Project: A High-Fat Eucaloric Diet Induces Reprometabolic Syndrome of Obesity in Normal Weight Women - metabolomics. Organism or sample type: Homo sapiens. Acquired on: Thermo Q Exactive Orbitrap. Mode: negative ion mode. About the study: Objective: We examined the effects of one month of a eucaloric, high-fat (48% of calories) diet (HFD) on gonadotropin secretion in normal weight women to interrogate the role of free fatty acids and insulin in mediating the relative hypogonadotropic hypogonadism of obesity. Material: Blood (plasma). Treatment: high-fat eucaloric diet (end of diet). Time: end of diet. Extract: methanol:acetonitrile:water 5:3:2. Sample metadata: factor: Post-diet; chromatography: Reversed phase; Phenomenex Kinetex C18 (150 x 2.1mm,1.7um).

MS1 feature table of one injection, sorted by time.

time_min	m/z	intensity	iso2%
0.54	351.012	3.3e5	-
0.54	256.016	2.0e5	-
0.54	368.985	1.8e5	-
0.54	176.935	1.4e5	-
0.54	445.979	1.1e5	-
0.54	204.070	8.9e4	-
0.54	174.051	8.5e4	-
0.54	386.990	8.3e4	-
0.54	166.061	8.2e4	-
0.54	112.954	6.0e4	-
0.54	106.013	6.0e4	-
0.55	159.844	1.5e5	-
0.55	479.946	1.5e5	-
0.55	182.856	7.1e4	-
0.55	190.038	7.0e4	-
0.55	307.115	4.7e4	-
0.56	300.005	4.0e5	-
0.56	85.999	3.6e5	-
0.56	377.956	3.5e5	-
0.56	111.019	2.9e5	-
0.56	355.985	2.8e5	-
0.56	174.946	2.4e5	-
0.56	194.946	2.4e5	-
0.56	464.986	2.2e5	-
0.56	409.986	2.1e5	-
0.56	305.977	2.1e5	-
0.56	226.976	1.9e5	-
0.56	357.982	1.9e5	-
0.56	180.859	1.9e5	-
0.56	432.976	1.7e5	-
0.56	463.987	1.7e5	-
0.56	193.035	1.7e5	-
0.56	227.984	1.6e5	-
0.56	382.486	1.4e5	-
0.56	383.485	1.3e5	-
0.56	340.000	1.3e5	-
0.56	161.841	1.3e5	-
0.56	131.001	1.3e5	-
0.56	515.993	1.3e5	-
0.56	332.479	1.3e5	-
0.56	436.487	1.2e5	-
0.56	461.991	1.2e5	-
0.56	180.498	1.1e5	-
0.56	98.973	1.1e5	-
0.56	149.011	1.1e5	-
0.56	177.859	1.1e5	-
0.56	156.983	1.0e5	-
0.56	435.490	9.7e4	-
0.56	421.480	9.0e4	-
0.56	384.484	8.9e4	-
0.56	417.946	8.6e4	-
0.56	110.916	8.5e4	-
0.56	381.487	8.0e4	-
0.56	370.980	7.9e4	-
0.56	196.894	7.3e4	-
0.56	308.099	6.2e4	-
0.56	275.481	6.2e4	-
0.56	330.482	3.8e5	-
0.56	246.982	3.7e5	-
0.56	354.986	3.5e5	-
0.56	328.485	3.3e5	-
0.56	299.986	3.2e5	-
0.56	356.983	3.2e5	-
0.56	106.921	3.1e5	-
0.56	462.990	2.8e5	-
0.56	108.918	2.4e5	-
0.56	331.481	2.4e5	-
0.56	74.939	2.2e5	-
0.56	460.993	2.2e5	-
0.56	164.835	2.2e5	-
0.56	185.949	2.1e5	-
0.56	149.044	2.0e5	-
0.56	91.965	1.7e5	-
0.56	76.987	1.7e5	-
0.56	252.974	1.7e5	-
0.56	217.083	1.6e5	-
0.56	407.990	1.5e5	-
0.56	224.007	1.4e5	-
0.56	208.934	1.4e5	-
0.56	201.802	1.3e5	-
0.56	116.003	1.2e5	-
0.56	124.990	1.2e5	-
0.56	178.858	1.1e5	-
0.56	353.987	1.1e5	-
0.56	466.984	9.1e4	-
0.56	441.972	9.1e4	-
0.56	395.968	8.5e4	-
0.56	302.981	8.2e4	-
0.56	245.043	7.7e4	-
0.56	170.056	7.5e4	-
0.56	176.952	6.8e4	-
0.56	178.949	6.7e4	-
0.56	368.060	6.6e4	-
0.56	179.860	6.5e4	-
0.57	358.980	1.6e5	-
0.57	375.985	1.2e5	-
0.57	489.491	9.7e4	-
0.57	422.480	9.2e4	-
0.57	173.081	9.1e4	-
0.57	408.988	8.5e4	-
